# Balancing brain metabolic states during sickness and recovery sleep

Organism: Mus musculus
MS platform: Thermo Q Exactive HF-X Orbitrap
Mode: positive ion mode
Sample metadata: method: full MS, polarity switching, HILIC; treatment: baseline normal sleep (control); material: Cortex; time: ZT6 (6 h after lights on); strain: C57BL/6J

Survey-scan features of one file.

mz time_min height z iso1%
393.168 7.70 3.5e5 - -
155.070 7.70 3.0e5 - -
247.057 7.72 4.5e6 1 5
162.109 7.72 2.5e6 - -
162.117 7.72 1.7e6 - -
119.049 7.72 1.6e6 - -
213.095 7.72 8.8e5 - -
107.070 7.72 6.1e5 - -
428.131 7.72 5.0e5 - -
193.082 7.72 4.6e5 - -
375.188 7.72 3.9e5 - -
123.071 7.72 3.2e5 - -
121.065 7.72 3.0e5 - -
81.070 7.72 2.6e5 - -
124.087 7.74 5.0e6 - -
144.065 7.74 4.4e6 1 5
125.051 7.74 3.5e6 - -
162.109 7.74 2.0e6 - -
91.054 7.74 1.6e6 1 13
149.051 7.74 1.5e6 - -
101.069 7.74 1.1e6 - -
98.984 7.74 1.1e6 - -
269.039 7.74 1.1e6 - -
403.196 7.74 7.2e5 - -
93.061 7.74 7.0e5 - -
438.158 7.74 5.9e5 - -
173.021 7.74 4.2e5 - -
430.138 7.74 4.1e5 - -
184.093 7.74 3.7e5 - -
182.061 7.74 3.7e5 - -
373.182 7.74 3.5e5 - -
162.126 7.74 3.3e5 - -
191.111 7.74 3.3e5 - -
219.134 7.74 2.8e5 - -
123.044 7.76 3.5e6 1 10
224.128 7.76 3.0e6 - -
127.076 7.76 2.8e6 - -
156.074 7.76 2.2e6 - -
147.044 7.76 1.6e6 1 18
121.056 7.76 1.5e6 - -
98.078 7.76 1.4e6 - -
275.134 7.76 8.3e5 1 22
84.044 7.76 8.2e5 - -
166.058 7.76 7.4e5 - -
95.049 7.76 6.0e5 - -
118.065 7.76 5.8e5 - -
194.112 7.76 5.6e5 - -
215.094 7.76 5.4e5 - -
120.072 7.76 4.5e5 - -
115.087 7.76 4.2e5 - -
182.101 7.76 3.5e5 - -
133.061 7.76 3.2e5 - -
233.135 7.76 3.2e5 - -
383.209 7.76 2.8e5 - -
162.150 7.76 2.6e5 - -
130.159 7.78 3.6e6 1 8
213.095 7.78 9.0e5 - -
97.056 7.78 7.2e5 - -
144.096 7.78 6.0e5 - -
276.144 7.80 1.7e6 1 17
166.053 7.80 1.1e6 - -
87.044 7.81 3.0e5 - -
146.114 7.81 2.8e5 - -
234.077 7.83 3.2e6 1 8
212.090 7.83 1.5e6 - -
172.067 7.85 4.5e6 - -
144.102 7.85 3.4e5 - -
344.091 7.85 2.7e5 - -
194.117 7.91 9.5e5 - -
262.128 7.91 5.3e5 - -
201.016 7.91 2.8e5 - -
90.091 7.93 8.9e5 - -
217.154 7.93 5.0e5 - -
205.068 7.95 2.6e6 1 7
192.050 7.95 2.0e6 - -
391.960 7.95 3.8e5 - -
200.113 7.95 3.3e5 - -
116.071 7.97 5.3e6 - -
125.071 7.97 2.3e6 1 8
183.086 7.97 1.2e6 - -
98.071 7.97 1.1e6 - -
112.087 7.97 9.4e5 - -
204.123 7.97 6.7e5 - -
220.190 7.97 4.7e5 - -
102.066 7.97 4.0e5 - -
129.055 7.97 3.3e5 - -
110.071 7.97 3.2e5 - -
139.119 7.97 3.1e5 - -
150.077 7.97 2.9e5 - -
180.087 7.98 4.1e6 - -
282.119 7.98 2.1e6 1 11
246.145 7.98 3.9e5 - -
248.113 8.02 7.6e5 - -
272.134 8.02 3.4e5 - -
277.089 8.02 2.5e5 - -
180.087 8.06 5.2e6 1 6
212.119 8.06 9.2e5 - -
350.101 8.06 4.3e5 - -
135.101 8.08 2.5e6 - -
197.044 8.08 3.4e5 - -
413.176 8.10 1.8e6 1 17
348.069 8.10 1.0e6 1 15
423.182 8.10 9.5e5 - -
333.168 8.10 5.2e5 - -
256.081 8.10 4.5e5 - -
322.106 8.12 1.2e6 1 14
314.084 8.12 6.8e5 - -
121.028 8.12 6.5e5 - -
543.182 8.12 5.7e5 1 25
641.200 8.12 4.4e5 - -
112.076 8.12 2.9e5 - -
395.166 8.12 2.7e5 - -
212.089 8.15 9.7e5 - -
350.120 8.15 3.9e5 - -
132.065 8.15 3.6e5 - -
261.119 8.17 3.6e5 - -
132.102 8.19 3.1e6 - -
124.097 8.19 1.8e6 - -
349.117 8.21 3.3e6 - -
144.982 8.21 2.4e6 - -
176.092 8.21 9.5e5 - -
146.980 8.21 9.4e5 - -
125.071 8.23 2.4e6 - -
385.128 8.23 2.4e6 1 15
148.060 8.23 3.8e5 - -
106.086 8.23 3.2e5 - -
362.101 8.23 2.9e5 - -
120.065 8.25 5.0e6 - -
162.112 8.25 4.1e6 - -
192.050 8.25 3.8e6 1 7
132.102 8.25 2.9e6 - -
116.071 8.25 2.1e6 - -
122.084 8.25 1.9e6 - -
210.061 8.25 1.6e6 1 7
86.060 8.25 1.5e6 - -
90.055 8.25 8.1e5 - -
98.071 8.25 6.8e5 - -
112.087 8.25 4.2e5 - -
254.948 8.25 3.2e5 - -
102.066 8.25 2.9e5 - -
104.062 8.25 2.8e5 - -
104.079 8.25 2.8e5 - -
176.971 8.27 2.7e6 - -
134.081 8.27 1.2e6 - -
174.040 8.27 8.3e5 - -
203.052 8.27 5.7e5 - -
263.073 8.29 1.3e6 1 8
212.069 8.29 7.7e5 - -
100.112 8.29 4.3e5 - -
97.028 8.29 3.7e5 - -
187.060 8.31 4.6e5 - -
223.081 8.31 3.5e5 - -
463.145 8.31 3.3e5 - -
169.049 8.31 2.8e5 - -
290.134 8.32 8.0e5 - -
212.102 8.34 1.1e6 - -
168.077 8.34 7.2e5 - -
198.953 8.34 6.2e5 - -
346.106 8.34 3.9e5 - -
298.039 8.34 3.6e5 - -
233.149 8.34 2.9e5 - -
302.995 8.34 2.6e5 - -
308.091 8.36 2.2e6 1 12
364.117 8.36 2.1e6 1 15
265.085 8.36 1.9e6 1 9
212.101 8.36 1.4e6 - -
574.094 8.36 7.4e5 1 15
360.149 8.36 4.6e5 - -
331.153 8.36 3.2e5 - -
383.038 8.36 3.0e5 - -
199.021 8.36 2.7e5 - -
389.104 8.36 2.6e5 - -
74.060 8.38 5.4e6 1 4
124.073 8.38 2.4e6 1 16
296.097 8.38 8.0e5 - -
124.079 8.38 4.4e5 - -
361.057 8.38 3.0e5 - -
304.083 8.38 3.0e5 - -
107.065 8.40 5.1e6 - -
212.089 8.40 1.2e6 - -
212.120 8.40 1.1e6 - -
213.092 8.40 4.4e5 - -
121.062 8.40 3.5e5 - -
301.108 8.40 3.1e5 - -
106.062 8.40 2.6e5 - -
78.067 8.42 2.4e6 - -
241.129 8.42 2.3e6 - -
148.004 8.42 1.8e6 - -
245.080 8.42 1.3e6 - -
250.090 8.42 4.7e5 - -
276.191 8.42 3.9e5 - -
127.080 8.42 3.0e5 - -
128.018 8.44 4.7e6 1 4
177.039 8.44 3.0e6 1 7
773.076 8.44 9.1e5 - -
523.047 8.44 7.8e5 - -
194.066 8.44 7.1e5 - -
398.033 8.44 6.1e5 - -
495.109 8.44 5.6e5 - -
95.013 8.44 4.1e5 - -
218.110 8.44 3.7e5 - -
301.985 8.44 3.3e5 - -
141.018 8.44 3.2e5 - -
775.071 8.44 2.7e5 - -
198.097 8.46 1.2e6 - -
126.033 8.46 9.7e5 - -
125.000 8.46 6.1e5 - -
205.118 8.46 2.7e5 - -
212.069 8.47 1.2e6 - -
101.071 8.47 1.0e6 - -
212.104 8.47 4.5e5 - -
86.096 8.47 3.6e5 - -
191.102 8.49 4.9e6 - -
170.058 8.49 3.1e6 - -
108.011 8.49 1.8e6 - -
102.128 8.49 1.2e6 - -
442.127 8.49 7.5e5 - -
116.143 8.49 6.5e5 - -
171.138 8.49 3.7e5 - -
126.033 8.51 3.9e6 - -
258.092 8.51 1.4e6 - -
258.129 8.51 9.4e5 - -
814.599 8.51 8.1e5 - -
182.190 8.51 2.7e5 - -
126.010 8.53 4.9e6 - -
174.087 8.53 2.2e6 - -
689.585 8.53 8.5e5 - -
126.434 8.53 3.9e5 - -
119.085 8.53 3.8e5 - -
501.065 8.55 5.5e6 1 16
376.051 8.55 3.8e6 - -
518.092 8.55 8.7e5 - -
751.595 8.55 6.6e5 - -
689.088 8.55 6.2e5 - -
225.131 8.55 4.9e5 - -
759.607 8.55 4.1e5 - -
108.011 8.57 2.8e6 - -
697.100 8.57 8.4e5 1 53
877.108 8.57 7.5e5 1 83
240.099 8.57 6.9e5 - -
378.046 8.57 6.6e5 - -
252.036 8.57 5.5e5 - -
446.119 8.57 4.4e5 - -
361.087 8.59 4.7e6 - -
127.021 8.59 3.8e6 - -
336.087 8.59 3.8e6 - -
283.110 8.59 2.8e6 - -
127.019 8.59 2.6e6 - -
98.984 8.59 2.4e6 - -
393.077 8.59 2.4e6 - -
751.094 8.59 1.8e6 1 51
261.604 8.59 1.7e6 - -
86.096 8.59 1.6e6 - -
446.159 8.59 1.3e6 - -
195.123 8.59 7.0e5 - -
515.212 8.60 2.4e6 - -
256.908 8.60 1.3e6 - -
233.113 8.60 1.3e6 - -
262.604 8.60 1.2e6 - -
126.026 8.60 1.2e6 - -
440.060 8.60 8.0e5 - -
469.070 8.60 7.6e5 - -
329.005 8.60 6.0e5 - -
71.073 8.60 4.7e5 - -
126.025 8.62 3.8e6 - -
258.122 8.62 3.7e6 - -
258.095 8.62 2.9e6 - -
876.108 8.62 2.5e6 - -
634.593 8.62 1.3e6 - -
259.320 8.62 1.2e6 - -
280.092 8.62 8.5e5 - -
126.014 8.62 7.6e5 - -
815.599 8.62 4.4e5 - -
140.011 8.62 4.0e5 - -
389.179 8.64 3.5e6 - -
126.033 8.64 2.9e6 - -
230.096 8.68 4.2e6 - -
215.069 8.70 1.7e6 - -
132.519 8.72 5.5e6 - -
94.062 8.72 1.6e6 - -
343.164 8.73 4.4e6 - -
72.055 8.73 1.7e6 - -
65.785 8.73 1.2e6 - -
479.139 8.75 3.7e6 - -
264.143 8.75 2.5e6 - -
131.635 8.75 1.6e6 - -
370.052 8.75 1.5e6 - -
65.786 8.75 1.0e6 - -
87.079 8.77 2.3e6 - -
132.520 8.77 1.5e6 - -
72.055 8.77 1.5e6 - -
348.124 8.77 1.1e6 - -
238.980 8.77 8.1e5 - -
349.067 8.79 3.8e6 - -
87.016 8.79 2.2e6 - -
115.050 8.79 2.2e6 - -
131.637 8.81 4.8e6 - -
87.017 8.81 1.7e6 - -
115.069 8.81 1.1e6 - -
426.047 8.83 3.1e6 - -
255.145 8.85 2.2e6 - -
217.129 8.86 5.2e6 - -
84.044 8.86 3.4e6 - -
261.144 8.86 2.8e6 - -
559.157 8.86 2.6e6 - -
110.027 8.86 1.2e6 - -
83.060 8.88 4.6e6 - -
519.178 8.88 1.3e6 - -
338.341 8.88 4.7e5 - -
113.000 8.90 1.4e6 - -
655.153 8.90 1.0e6 - -
147.090 8.92 4.9e6 - -
233.059 8.92 3.6e6 - -
309.089 8.92 2.3e6 - -
291.064 8.92 1.9e6 - -
189.123 8.92 1.7e6 - -
524.057 8.92 1.5e6 - -
428.036 8.92 1.3e6 - -
210.133 8.92 1.0e6 - -
142.032 8.92 9.8e5 - -
77.272 8.92 4.1e5 - -
179.048 8.94 4.7e6 - -
123.055 8.94 3.6e6 - -
77.021 8.94 3.0e6 - -
147.070 8.94 2.9e6 - -
77.022 8.94 2.2e6 - -
162.022 8.94 1.6e6 - -
120.065 8.94 1.5e6 - -
130.044 8.94 1.2e6 - -
245.059 8.94 1.1e6 - -
73.789 8.94 6.6e5 - -
76.022 8.94 6.5e5 - -
130.061 8.96 5.3e6 - -
542.068 8.96 3.8e6 1 12
100.022 8.96 1.0e6 - -
615.174 8.98 4.7e6 1 22
147.083 8.98 2.5e6 - -
308.101 8.98 2.3e6 - -
454.160 8.98 1.4e6 - -
358.164 8.99 1.6e6 - -
146.559 8.99 1.4e6 - -
308.136 8.99 1.0e6 - -
308.049 8.99 9.5e5 - -
144.982 8.99 8.0e5 - -
112.039 8.99 7.9e5 - -
129.620 8.99 5.7e5 - -
147.596 9.01 1.2e6 - -
169.058 9.01 9.7e5 - -
116.016 9.01 4.5e5 - -
330.073 9.03 3.7e6 - -
130.054 9.03 2.3e6 - -
131.047 9.05 2.6e6 - -
131.056 9.05 1.1e6 - -
130.053 9.07 5.0e6 1 11
124.087 9.07 3.3e6 - -
69.033 9.07 2.7e6 - -
125.071 9.07 1.9e6 - -
130.045 9.07 1.0e6 - -
166.097 9.07 6.0e5 - -
172.060 9.07 5.9e5 - -
195.088 9.07 5.7e5 - -
133.061 9.09 3.7e6 - -
489.192 9.09 2.4e6 - -
425.044 9.09 1.4e6 - -
180.087 9.09 9.4e5 - -
325.112 9.09 7.4e5 - -
173.081 9.09 7.3e5 - -
343.123 9.09 7.0e5 - -
99.044 9.09 6.2e5 - -
171.138 9.09 3.2e5 - -
127.039 9.11 5.0e6 1 9
85.028 9.11 3.9e6 - -
145.050 9.11 2.1e6 - -
190.118 9.11 1.1e6 - -
327.253 9.11 6.6e5 - -
213.094 9.11 5.8e5 - -
109.028 9.11 5.6e5 - -
304.287 9.11 3.3e5 - -
97.028 9.12 3.5e6 - -
149.057 9.12 2.8e6 - -
131.034 9.12 1.5e6 - -
367.149 9.12 1.3e6 - -
295.113 9.12 1.1e6 - -
136.064 9.12 1.0e6 - -
89.055 9.12 7.7e5 - -
191.074 9.12 5.3e5 - -
304.248 9.12 3.8e5 - -
381.079 9.14 1.8e6 - -
170.042 9.14 6.8e5 - -
87.037 9.14 6.7e5 - -
212.070 9.14 5.3e5 - -
266.123 9.14 3.4e5 - -
117.091 9.14 3.3e5 - -
148.076 9.16 3.0e6 - -
184.066 9.16 1.5e6 - -
86.053 9.16 1.0e6 - -
148.050 9.16 9.6e5 - -
164.085 9.16 6.8e5 - -
212.089 9.16 5.7e5 - -
125.096 9.16 4.4e5 - -
